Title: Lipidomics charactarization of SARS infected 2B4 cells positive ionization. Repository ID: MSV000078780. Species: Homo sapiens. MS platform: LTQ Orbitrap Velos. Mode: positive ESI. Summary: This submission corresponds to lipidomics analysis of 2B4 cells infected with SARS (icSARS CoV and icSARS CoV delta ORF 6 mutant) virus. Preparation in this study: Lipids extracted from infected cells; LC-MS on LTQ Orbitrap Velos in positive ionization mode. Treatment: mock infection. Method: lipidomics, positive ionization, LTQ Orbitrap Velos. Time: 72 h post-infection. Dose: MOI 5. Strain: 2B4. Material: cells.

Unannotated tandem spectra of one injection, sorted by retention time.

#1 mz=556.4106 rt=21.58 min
{"ions": [[197.0262, 293], [241.0448, 277], [270.2101, 9999], [270.8277, 501], [286.1994, 217], [297.1099, 6088], [304.2448, 218], [374.1902, 1020], [415.2617, 1135], [500.3389, 314], [538.3016, 788], [539.3625, 1045]]}

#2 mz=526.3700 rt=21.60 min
{"ions": [[104.1061, 4387], [105.1094, 1274], [184.0718, 9999], [185.0754, 3264], [186.0760, 1804], [211.0944, 1032], [267.1572, 287], [270.2770, 1518], [271.2802, 1758], [272.2842, 235], [289.2902, 275], [344.2028, 244], [507.3611, 426], [508.3601, 652]]}

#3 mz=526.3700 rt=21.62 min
{"ions": [[183.9959, 2337], [184.9948, 712], [270.2238, 303], [271.2312, 352], [506.5662, 269], [507.3697, 9999], [508.3345, 4267]]}

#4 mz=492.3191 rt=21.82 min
{"ions": [[264.2368, 327], [391.2612, 643], [392.2299, 347], [400.3555, 653], [404.0121, 265], [418.2993, 940], [419.2933, 573], [435.1682, 1155], [436.2380, 6230], [445.3255, 1712], [446.2954, 1246], [456.3674, 392], [457.3607, 321], [473.4204, 499], [474.4261, 4226], [475.3281, 9999], [483.4800, 7655], [484.4092, 233]]}

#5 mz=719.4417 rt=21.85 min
{"ions": [[366.2264, 319], [368.1637, 265], [478.1343, 547], [488.2496, 1966], [516.2226, 1138], [534.1659, 1877], [544.2950, 9999], [572.2667, 217], [582.3648, 236], [590.1561, 538], [600.3805, 2046], [638.4288, 289], [656.4192, 976], [689.3405, 216], [719.4363, 211]]}

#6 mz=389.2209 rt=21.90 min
{"ions": [[129.0343, 1029], [136.9871, 328], [298.3073, 1291], [299.3549, 317], [315.1934, 1050], [316.2732, 1092], [332.3028, 2724], [333.1443, 7197], [334.1154, 857], [343.2448, 376], [345.2139, 1809], [352.2764, 1535], [353.3029, 3964], [361.3149, 336], [370.3005, 762], [371.2328, 3276], [372.1451, 535], [389.2207, 9999]]}

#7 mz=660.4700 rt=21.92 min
{"ions": [[183.9864, 1051], [474.2072, 633], [475.2743, 996], [512.3346, 400], [513.2999, 938], [529.3749, 757], [530.3132, 4594], [531.2851, 9999], [537.2528, 615], [569.3411, 496], [586.2296, 933], [587.2877, 3225], [614.3414, 323], [625.4268, 771], [630.3021, 581], [642.5088, 950], [643.4307, 1111]]}

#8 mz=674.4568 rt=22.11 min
{"ions": [[183.9881, 818], [433.1940, 391], [489.1617, 3686], [527.2417, 409], [533.3245, 275], [545.2412, 9999], [583.3274, 324], [601.2172, 1990], [639.4453, 432], [656.3847, 1459], [657.4786, 1500]]}

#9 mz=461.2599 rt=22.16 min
{"ions": [[120.8827, 253], [194.9885, 299], [333.3231, 285], [341.2693, 4929], [349.0990, 391], [363.2515, 825], [381.2741, 259], [387.2021, 274], [391.2236, 261], [401.1812, 1802], [404.1100, 484], [405.1772, 3569], [407.3953, 282], [415.3121, 1695], [425.3303, 1600], [443.2616, 9999], [444.4113, 351], [452.5154, 565]]}

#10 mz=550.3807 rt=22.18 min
{"ions": [[184.0024, 4572], [291.1443, 482], [392.2554, 2423], [416.3580, 222], [532.3694, 9999], [533.3334, 459], [541.5884, 285]]}

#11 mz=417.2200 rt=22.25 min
{"ions": [[119.0588, 224], [121.0753, 310], [129.0608, 1648], [297.1377, 739], [305.0398, 340], [311.1546, 776], [323.1551, 428], [343.1583, 274], [347.1430, 786], [361.1716, 9999], [375.1793, 583], [389.2392, 8368], [399.2586, 2221]]}

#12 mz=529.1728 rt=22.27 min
{"ions": [[155.0575, 442], [269.1352, 233], [315.1496, 205], [329.1471, 278], [339.8837, 665], [387.2340, 496], [388.2054, 430], [455.2845, 1103], [456.2563, 350], [472.3135, 257], [473.2443, 5551], [510.4305, 677], [511.9713, 9999], [512.5984, 210]]}

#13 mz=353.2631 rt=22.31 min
{"ions": [[203.0339, 453], [215.1400, 401], [233.1579, 447], [241.0777, 641], [255.1907, 396], [269.1052, 495], [271.0724, 2937], [279.2092, 913], [283.1119, 537], [293.1820, 446], [297.1132, 9999], [307.2444, 592], [309.1928, 860], [311.1423, 680], [317.2263, 1089], [325.1965, 1504], [335.2198, 7797], [336.2656, 1926]]}

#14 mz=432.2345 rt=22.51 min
{"ions": [[171.0821, 9999], [172.0792, 7617], [173.0925, 845], [273.1280, 1532], [288.2007, 1169], [315.1391, 1003], [317.3056, 947], [320.7614, 1540], [329.2915, 880], [361.2186, 2044], [362.2685, 916], [375.1602, 930], [376.2780, 2089], [385.3292, 1305], [386.2716, 1423], [413.3288, 1461], [414.2359, 5503], [415.1846, 8929]]}

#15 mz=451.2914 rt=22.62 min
{"ions": [[351.1872, 1495], [381.1894, 2539], [395.2144, 389], [415.3029, 9999], [416.3377, 266], [421.2778, 517], [433.2862, 1074], [434.3211, 432], [451.2855, 1859]]}

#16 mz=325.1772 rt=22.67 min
{"ions": [[95.1323, 598], [135.0469, 2225], [149.0966, 580], [213.1418, 634], [233.2596, 779], [241.2358, 593], [251.1763, 1531], [255.1301, 1272], [267.2343, 638], [268.1650, 806], [269.1025, 7904], [279.1853, 769], [281.2753, 1233], [283.2451, 1133], [289.3351, 2142], [297.2028, 2729], [307.1777, 9999], [308.2510, 1034]]}

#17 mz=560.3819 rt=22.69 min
{"ions": [[165.1222, 276], [235.0567, 641], [243.0366, 332], [291.1715, 934], [335.2985, 359], [343.2383, 1016], [417.1979, 2839], [419.2531, 930], [445.2968, 335], [487.3025, 336], [490.3906, 453], [501.3197, 434], [504.3030, 600], [524.2906, 333], [525.3595, 751], [542.4006, 3098], [543.3837, 9999], [551.2476, 304]]}

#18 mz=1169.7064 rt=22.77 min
{"ions": [[506.6874, 201], [518.6033, 784], [536.6016, 2773], [554.4469, 301], [698.6395, 3408], [716.5179, 962], [856.5987, 221], [857.6437, 305], [860.7153, 2600], [862.7094, 211], [878.7081, 627], [1082.7865, 236], [1087.6392, 247], [1112.2756, 202], [1151.7595, 9999], [1152.7996, 544], [1153.5413, 226]]}

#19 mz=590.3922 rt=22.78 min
{"ions": [[132.0781, 1565], [177.0017, 1841], [291.2027, 206], [392.3026, 283], [447.3230, 453], [449.3212, 340], [514.3870, 297], [530.3078, 332], [534.3322, 482], [555.3676, 406], [560.2596, 291], [572.4014, 1255], [573.4014, 9999]]}

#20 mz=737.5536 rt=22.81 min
{"ions": [[183.9862, 1159], [263.1758, 1212], [371.9273, 819], [495.4201, 879], [533.9724, 789], [552.5302, 1279], [601.4651, 1253], [627.4090, 3121], [639.5330, 3475], [677.4348, 974], [691.4553, 1548], [701.5133, 756], [702.6400, 774], [707.4630, 1185], [709.5967, 740], [719.5379, 9999], [720.5345, 4499], [729.2216, 921]]}

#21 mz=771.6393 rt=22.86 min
{"ions": [[184.0969, 642], [339.3247, 743], [407.2353, 1421], [408.2442, 848], [409.2651, 534], [586.5356, 723], [599.4471, 1086], [630.5549, 1100], [631.5629, 737], [673.5873, 1378], [674.4639, 543], [735.4781, 959], [736.4408, 872], [741.4218, 765], [753.5407, 6894], [754.5478, 9999], [755.4425, 936], [762.6572, 890]]}

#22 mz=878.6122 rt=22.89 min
{"ions": [[282.9222, 302], [536.5010, 2457], [554.4949, 368], [618.5524, 256], [619.4914, 1175], [698.5751, 230], [842.7119, 358], [860.6005, 9999], [861.6088, 624]]}

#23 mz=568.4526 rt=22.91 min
{"ions": [[195.0822, 1654], [281.1441, 2851], [310.1792, 345], [340.2050, 338], [342.2139, 319], [358.1990, 9999], [524.4475, 209], [550.4414, 1415], [551.4386, 379], [568.4481, 6459]]}

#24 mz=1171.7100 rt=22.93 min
{"ions": [[537.6481, 814], [538.6049, 639], [698.5565, 1855], [699.6808, 757], [700.6053, 1959], [718.7213, 452], [808.9607, 417], [836.3925, 358], [861.3232, 710], [862.0143, 543], [862.7308, 839], [880.7263, 788], [898.4940, 442], [1065.5519, 444], [1070.8223, 503], [1125.6360, 386], [1136.6376, 657], [1153.7355, 9999]]}

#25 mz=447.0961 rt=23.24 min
{"ions": [[305.2547, 222], [321.1432, 365], [345.2159, 354], [346.2073, 1193], [390.1965, 576], [391.1980, 9999], [391.8241, 299], [401.3430, 239], [411.3437, 231], [428.4420, 665], [429.3311, 4345], [430.4115, 248], [431.0777, 890], [438.5389, 451]]}

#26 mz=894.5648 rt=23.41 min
{"ions": [[543.2823, 558], [597.2195, 652], [635.3049, 236], [653.2446, 3942], [691.3469, 1065], [709.2980, 9999], [709.9312, 293], [747.4204, 2387], [765.3519, 9491], [803.4706, 731], [821.3307, 774], [859.5349, 592], [876.5703, 290]]}

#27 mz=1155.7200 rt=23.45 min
{"ions": [[466.2751, 931], [702.7715, 1189], [864.7562, 1881], [865.5344, 1218], [884.6064, 958], [987.7155, 970], [1076.7468, 881], [1082.6321, 903], [1095.8376, 5859], [1099.8854, 1150], [1100.5618, 1011], [1101.4722, 882], [1109.5968, 1775], [1111.7651, 1127], [1120.7125, 2062], [1137.8422, 9999], [1138.7145, 7304], [1146.9165, 1267]]}

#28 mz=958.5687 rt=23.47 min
{"ions": [[451.7051, 640], [493.2103, 689], [581.9616, 773], [698.5845, 1616], [702.7599, 564], [716.6078, 596], [723.9673, 711], [774.5229, 620], [899.5550, 699], [900.7367, 569], [912.7847, 1080], [914.6140, 1061], [915.5161, 588], [922.7475, 558], [923.5864, 1333], [940.4443, 9999], [941.6126, 2007], [949.9193, 1769]]}

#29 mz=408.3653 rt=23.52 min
{"ions": [[184.0959, 321], [239.1546, 258], [292.2050, 377], [330.1919, 702], [334.1768, 455], [347.1783, 207], [348.1661, 2162], [349.2682, 209], [351.1023, 903], [352.1933, 4392], [353.2728, 538], [390.2686, 2025], [391.3196, 9999]]}

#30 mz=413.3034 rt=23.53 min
{"ions": [[167.0876, 2049], [301.1357, 355], [329.2003, 562], [357.2068, 9999], [357.8088, 401], [395.2892, 555]]}

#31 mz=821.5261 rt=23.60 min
{"ions": [[95.0842, 572], [122.0960, 448], [184.0721, 3110], [201.9101, 411], [227.8795, 394], [264.2287, 394], [293.2231, 1308], [311.2342, 1725], [336.2774, 384], [339.2863, 9999], [367.2593, 494], [385.2708, 2064], [400.7083, 435], [470.5706, 366], [483.2441, 438], [537.9018, 467], [634.2903, 368], [753.7155, 409]]}

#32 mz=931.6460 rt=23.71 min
{"ions": [[283.0164, 333], [448.4118, 551], [466.3237, 9999], [671.5910, 2032], [875.5602, 300], [887.6827, 227], [913.5269, 1644]]}

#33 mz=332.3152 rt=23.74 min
{"ions": [[86.0996, 447], [91.1047, 487], [118.1295, 382], [122.0465, 9999], [177.1289, 481], [261.1982, 350], [262.1741, 382], [275.1627, 332], [276.2137, 1104], [284.2787, 8091], [288.2767, 575], [290.3382, 287], [296.3694, 357], [297.2273, 474], [304.2609, 366], [313.3687, 1076], [314.2862, 7592], [315.2317, 2418]]}

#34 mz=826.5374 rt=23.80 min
{"ions": [[183.9672, 454], [341.2675, 229], [544.3287, 1272], [627.5338, 9999], [628.1793, 388], [641.5534, 788], [685.5374, 250], [790.4578, 250], [808.5217, 1747], [809.4916, 333]]}

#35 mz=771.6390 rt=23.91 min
{"ions": [[183.9875, 1654], [228.2174, 868], [244.1443, 1164], [407.1406, 1465], [408.2830, 1900], [431.1678, 1249], [432.2523, 1863], [433.2299, 1485], [459.2322, 1755], [460.2692, 2025], [461.2456, 2815], [599.4850, 1161], [630.4730, 1131], [673.6411, 988], [735.5751, 1883], [753.4586, 9999], [754.5071, 5869], [762.7107, 938]]}

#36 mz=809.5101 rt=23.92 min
{"ions": [[184.0395, 620], [496.3759, 204], [538.7125, 214], [549.4963, 4543], [553.4190, 307], [555.3349, 217], [623.5098, 1258], [624.5038, 9999], [625.5223, 385], [712.4617, 317], [749.4776, 2219], [750.3950, 380], [766.5462, 215], [773.6240, 441], [774.5626, 334], [791.3553, 3425], [792.4427, 2430], [809.5191, 712]]}

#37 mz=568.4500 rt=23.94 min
{"ions": [[167.0628, 204], [195.0789, 1356], [281.1429, 2248], [358.2070, 871], [550.5695, 606], [551.4701, 9999], [568.4451, 5429]]}

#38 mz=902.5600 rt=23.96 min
{"ions": [[183.9738, 751], [491.3641, 473], [624.5606, 425], [634.3969, 695], [641.6311, 448], [642.7228, 1095], [646.5354, 376], [660.4797, 391], [717.7036, 412], [743.5574, 556], [760.7897, 372], [761.4218, 387], [800.3973, 458], [846.6086, 681], [858.6610, 849], [866.5934, 2082], [884.5519, 9999], [885.5638, 2574]]}

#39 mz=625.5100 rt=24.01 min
{"ions": [[140.9597, 609], [171.0480, 543], [237.0794, 552], [239.1544, 659], [240.1508, 540], [281.1004, 2941], [282.1016, 1062], [313.2571, 2384], [314.2472, 3258], [315.2362, 1175], [337.1759, 9999], [338.1783, 4878], [339.2491, 2943], [341.2801, 1322], [368.2421, 885], [369.2277, 693], [607.4623, 849], [625.5123, 6278]]}

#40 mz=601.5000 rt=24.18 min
{"ions": [[203.0934, 362], [204.1159, 333], [269.1866, 537], [270.1767, 804], [271.1617, 454], [313.2325, 5639], [314.2293, 9999], [315.2531, 5629], [344.2045, 255], [368.2590, 237], [583.4029, 287], [593.0323, 635]]}

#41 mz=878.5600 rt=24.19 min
{"ions": [[184.0587, 1677], [287.0089, 461], [492.4573, 500], [510.3999, 1233], [599.5327, 459], [618.6338, 608], [619.5732, 439], [621.4785, 632], [693.4249, 1743], [731.5779, 616], [749.4962, 2097], [819.7081, 399], [834.7054, 647], [842.6645, 1899], [843.6395, 666], [844.6468, 786], [860.5909, 9999], [861.6110, 1915]]}

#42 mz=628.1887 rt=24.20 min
{"ions": [[171.1258, 407], [203.1194, 386], [223.0197, 720], [269.1699, 712], [270.1741, 368], [339.2407, 2140], [340.2595, 4025], [341.2666, 9999], [342.2636, 2199], [343.2845, 344], [355.0721, 370], [371.0586, 2235], [445.0864, 532], [571.3658, 375], [593.2217, 757], [609.4890, 573], [610.4341, 1300], [611.3844, 1110]]}

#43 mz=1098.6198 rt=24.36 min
{"ions": [[265.0956, 298], [289.1340, 1422], [325.2062, 209], [493.3353, 300], [549.3179, 3408], [573.3062, 984], [609.3870, 220], [741.4213, 385], [759.4764, 231], [777.3557, 375], [793.4427, 983], [833.4639, 9999], [834.3240, 229], [857.4771, 4008], [909.4857, 795], [965.6221, 443], [983.5336, 925], [1081.6792, 890]]}

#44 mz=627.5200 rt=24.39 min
{"ions": [[171.0439, 251], [201.0744, 258], [203.1063, 415], [204.1082, 298], [269.1689, 596], [270.1601, 672], [271.1718, 267], [313.3113, 229], [314.2318, 327], [339.2591, 5590], [340.2491, 9999], [341.2271, 6044], [341.8355, 325], [344.2110, 205], [370.2387, 282], [609.4971, 221], [627.5186, 775]]}

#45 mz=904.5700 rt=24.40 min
{"ions": [[184.0787, 308], [286.9159, 1692], [509.7664, 283], [536.4771, 324], [635.3855, 514], [763.4609, 374], [774.4845, 381], [783.5574, 291], [830.9263, 471], [844.6016, 359], [848.4811, 465], [858.5921, 321], [860.3997, 531], [868.7057, 1578], [869.6200, 390], [875.6411, 388], [886.6194, 9999], [887.6589, 2558]]}

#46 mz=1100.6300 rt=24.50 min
{"ions": [[289.2235, 1008], [290.1724, 763], [549.3250, 1648], [550.3584, 2654], [551.3470, 1400], [574.4028, 856], [794.3542, 641], [795.3698, 983], [833.5041, 1177], [834.4902, 5454], [835.4891, 9999], [857.4404, 778], [858.4603, 1874], [859.4859, 4250], [911.5013, 1280], [985.5921, 1561], [1082.8969, 826], [1083.6008, 1199]]}

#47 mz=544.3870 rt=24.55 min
{"ions": [[184.0330, 1610], [383.1953, 1444], [446.2596, 1086], [457.3974, 2221], [485.4000, 1380], [487.3006, 1105], [488.2321, 7826], [489.1876, 1189], [497.3047, 840], [498.4171, 1079], [500.5083, 790], [509.3281, 3503], [512.2446, 879], [517.3409, 794], [525.4902, 1227], [526.3784, 9999], [527.3575, 4831], [535.6625, 1039]]}

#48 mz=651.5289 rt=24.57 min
{"ions": [[145.0106, 1479], [159.0386, 1777], [171.0655, 1878], [173.0706, 1339], [184.0800, 1554], [185.0504, 2075], [199.0761, 1634], [201.0728, 2116], [213.0929, 1993], [247.2239, 1330], [265.1801, 4502], [313.1957, 1656], [321.2419, 2119], [339.2247, 5566], [369.2147, 6225], [595.3582, 1478], [633.3958, 1838], [651.5244, 9999]]}

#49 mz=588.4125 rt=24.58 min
{"ions": [[132.0692, 9999], [313.1894, 1673], [314.3079, 1136], [315.2601, 267], [320.1960, 300], [328.2591, 303], [341.2801, 278], [342.2835, 462], [392.2773, 715], [425.4003, 273], [447.2309, 404], [485.3881, 274], [532.4442, 1411], [552.5721, 395], [553.4518, 395], [560.3636, 260], [570.4510, 2585], [571.3639, 3779]]}

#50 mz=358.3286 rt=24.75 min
{"ions": [[87.0582, 1326], [115.1292, 252], [148.0309, 216], [270.2379, 716], [272.2724, 3812], [284.1743, 240], [298.2833, 9999], [299.1158, 231], [301.2199, 407], [302.1361, 1725], [340.2586, 1755], [341.2376, 364]]}

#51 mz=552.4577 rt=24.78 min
{"ions": [[184.0150, 203], [298.2820, 9999], [316.2854, 789], [534.4226, 1972]]}

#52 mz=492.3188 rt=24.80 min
{"ions": [[210.1176, 407], [249.1639, 267], [270.2715, 1860], [320.3071, 219], [324.2755, 205], [338.3057, 2165], [418.3380, 323], [435.2543, 414], [436.2429, 2910], [456.3799, 201], [474.3278, 9999], [475.3121, 6904], [483.5531, 1179]]}

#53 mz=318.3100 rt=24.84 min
{"ions": [[75.0351, 3035], [76.0625, 542], [93.0328, 9999], [94.0370, 2161], [107.0340, 294], [199.1384, 246], [221.1623, 415], [226.2080, 569], [300.2406, 9530], [301.2421, 205]]}

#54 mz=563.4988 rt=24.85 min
{"ions": [[123.0645, 222], [135.0356, 308], [137.0515, 256], [149.0699, 266], [225.1553, 436], [233.1635, 485], [237.1621, 224], [239.1900, 1465], [251.1782, 2494], [265.2025, 953], [307.2153, 482], [321.2589, 301], [339.2437, 258], [475.2238, 233], [489.4426, 694], [507.2794, 600], [545.3782, 743], [563.4921, 9999]]}

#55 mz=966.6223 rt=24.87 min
{"ions": [[259.1152, 2409], [637.4509, 1332], [639.4503, 4021], [747.4002, 1224], [763.4323, 1241], [781.5312, 1221], [785.4611, 4270], [803.5025, 4377], [819.4814, 1932], [837.5308, 1313], [841.5418, 9999], [859.4744, 5034], [875.5867, 1993], [897.5893, 9604], [903.6373, 1367], [915.5710, 1905], [931.6550, 5454], [948.6184, 2590]]}

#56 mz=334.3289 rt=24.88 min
{"ions": [[137.1504, 282], [184.1281, 313], [196.1255, 414], [198.1484, 554], [210.1360, 449], [212.1332, 446], [224.1464, 646], [226.1458, 420], [236.1597, 332], [238.1925, 950], [240.2011, 360], [250.1655, 571], [252.2151, 787], [264.1706, 742], [278.1889, 890], [299.2528, 2043], [316.2603, 472], [317.2716, 9999]]}

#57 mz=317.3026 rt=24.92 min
{"ions": [[57.0631, 226], [75.0637, 3198], [93.0613, 9999], [113.1130, 309], [225.2402, 296], [255.2351, 231], [299.2354, 6843]]}

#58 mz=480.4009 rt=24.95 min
{"ions": [[195.1688, 81], [226.2047, 663], [233.1146, 82], [234.1355, 75], [259.1313, 145], [260.1338, 149], [288.2406, 278], [298.2223, 111], [326.3229, 654], [339.2919, 315], [379.4237, 106], [406.3674, 75], [424.2542, 260], [437.3389, 108], [462.3122, 2837], [463.3723, 2715], [464.2667, 78], [480.3965, 9999]]}

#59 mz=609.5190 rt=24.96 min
{"ions": [[141.0203, 1067], [155.0628, 1474], [169.0088, 1549], [171.0306, 663], [183.1071, 779], [213.0899, 709], [225.1572, 3684], [263.1728, 1954], [281.1831, 9999], [293.1642, 1839], [311.1567, 712], [355.0099, 2951], [367.2305, 1420], [369.2381, 1614], [553.2877, 2863], [573.3495, 1099], [591.3918, 2534], [592.3585, 2020]]}

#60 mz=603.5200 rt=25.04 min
{"ions": [[163.0742, 1859], [175.0717, 1103], [239.1497, 2152], [240.1605, 1961], [265.1795, 1646], [271.1901, 1238], [272.1766, 1471], [289.1945, 1959], [290.1833, 2155], [314.2215, 1293], [345.2367, 5556], [346.2317, 9999], [347.2342, 3359], [465.7597, 1835], [528.4904, 1444], [529.5350, 1426], [547.3945, 1377], [585.4646, 1161]]}

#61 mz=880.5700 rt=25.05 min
{"ions": [[183.9407, 951], [282.9448, 1468], [556.5054, 336], [599.5453, 498], [620.5408, 619], [621.5693, 4624], [622.5745, 443], [625.6566, 442], [695.4399, 652], [759.6644, 342], [820.6208, 434], [821.6535, 505], [824.5375, 562], [834.6109, 370], [844.6423, 1247], [862.5886, 9999], [863.5698, 1461], [864.9418, 523]]}

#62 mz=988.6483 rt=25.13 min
{"ions": [[255.0875, 552], [313.1937, 5419], [401.1830, 746], [455.2292, 251], [513.3423, 9208], [601.3170, 302], [641.3881, 355], [713.4304, 9999], [714.0366, 324], [841.4888, 909], [971.6667, 273]]}

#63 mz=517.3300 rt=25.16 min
{"ions": [[404.2156, 701], [405.2228, 461], [459.3302, 1424], [460.3006, 9999], [461.2440, 7480], [461.9257, 311]]}

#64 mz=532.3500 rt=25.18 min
{"ions": [[121.9912, 464], [268.3031, 398], [291.2374, 396], [391.3418, 656], [410.3123, 915], [411.2974, 1304], [418.1996, 458], [420.2525, 493], [473.3625, 587], [474.3017, 1827], [475.2421, 2563], [476.2910, 9999], [477.2442, 629], [486.4000, 699], [497.3513, 371], [513.3777, 666], [514.3838, 2695], [515.3557, 2018]]}

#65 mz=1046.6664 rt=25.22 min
{"ions": [[272.2610, 9374], [300.3238, 2208], [339.3274, 9811], [575.5357, 4170], [577.6174, 2133], [702.4216, 2117], [708.5546, 6929], [747.3325, 2498], [899.5286, 3490], [912.6259, 2355], [938.6346, 2036], [972.6496, 2076], [990.6417, 2801], [1000.6036, 3135], [1010.8698, 3294], [1011.7040, 3462], [1028.7432, 9999], [1029.6915, 6492]]}

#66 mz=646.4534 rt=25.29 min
{"ions": [[132.1131, 5620], [184.0140, 3938], [227.2232, 1016], [437.3008, 998], [476.3121, 1258], [505.5105, 1017], [566.2123, 1737], [571.6470, 1313], [590.4042, 4685], [591.3591, 1169], [600.5827, 1082], [611.5119, 2507], [627.5648, 1348], [628.4704, 8236], [629.4203, 9999], [630.0850, 1089], [637.6094, 4860], [638.6055, 1780]]}

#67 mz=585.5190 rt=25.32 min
{"ions": [[157.0320, 757], [171.0303, 700], [185.0600, 625], [187.1016, 612], [201.1394, 739], [203.0999, 2673], [225.1594, 1112], [269.1721, 9999], [271.2065, 1422], [281.2094, 2345], [287.1787, 1892], [297.1195, 1059], [298.1910, 1876], [299.2622, 2401], [343.2509, 738], [353.2789, 1039], [529.2205, 966], [567.3737, 940]]}

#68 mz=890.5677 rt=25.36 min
{"ions": [[184.0904, 423], [282.9904, 482], [548.6306, 1008], [555.2787, 572], [566.6561, 604], [599.5119, 469], [609.6548, 713], [628.7708, 472], [630.6352, 987], [631.5682, 530], [705.5134, 911], [761.5217, 452], [817.5693, 590], [854.6642, 1617], [855.6188, 465], [861.5889, 461], [872.6741, 9999], [873.7303, 490]]}

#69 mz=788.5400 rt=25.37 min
{"ions": [[184.0314, 263], [313.1882, 5991], [401.1912, 395], [513.3105, 9999], [513.9235, 485], [602.6587, 224], [603.5380, 5195], [641.3871, 486], [770.5422, 912], [771.5031, 1330]]}

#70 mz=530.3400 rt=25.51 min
{"ions": [[122.0057, 3254], [122.9865, 644], [270.2072, 404], [271.2505, 216], [389.2429, 925], [408.2790, 6386], [409.2818, 9999], [410.3077, 266], [417.2978, 262], [456.3041, 340], [457.2657, 216], [473.2506, 3874], [474.2643, 5449], [475.2436, 1589], [495.3201, 217], [511.4210, 626], [512.3772, 2697], [513.3164, 7065]]}

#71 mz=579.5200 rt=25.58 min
{"ions": [[135.0704, 252], [151.0901, 213], [239.1939, 1070], [240.2018, 1115], [241.1895, 336], [247.2139, 400], [248.2068, 458], [265.2281, 1770], [266.2122, 2311], [267.2109, 766], [321.2361, 467], [322.2564, 805], [323.2567, 402], [504.4932, 353], [505.5124, 563], [523.2750, 684], [561.4219, 707], [579.5269, 9999]]}

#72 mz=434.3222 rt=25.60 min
{"ions": [[109.0552, 261], [139.0096, 359], [149.0826, 244], [151.1437, 249], [195.0801, 9999], [212.0807, 244], [288.2978, 249], [322.9427, 271], [377.1655, 871], [378.1703, 3159], [379.1472, 277], [398.3590, 264], [416.3168, 714], [417.2605, 762]]}

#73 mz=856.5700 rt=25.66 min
{"ions": [[184.0574, 1544], [233.1504, 317], [259.1741, 506], [281.0067, 275], [282.9746, 275], [465.2626, 292], [480.3848, 431], [496.3513, 495], [577.5762, 767], [597.5662, 490], [599.6180, 290], [671.6158, 407], [715.5870, 393], [820.6977, 1700], [821.5974, 598], [837.7633, 470], [838.5687, 9999], [839.5354, 2479]]}

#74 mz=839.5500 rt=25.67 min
{"ions": [[184.0046, 1639], [577.5691, 551], [578.6978, 946], [579.5377, 2031], [583.4761, 241], [611.5984, 252], [626.5930, 547], [652.5307, 388], [653.5432, 1165], [654.5693, 9999], [655.2664, 334], [803.7054, 596], [804.6808, 406], [820.7867, 900], [821.6455, 3798], [822.5725, 2481]]}
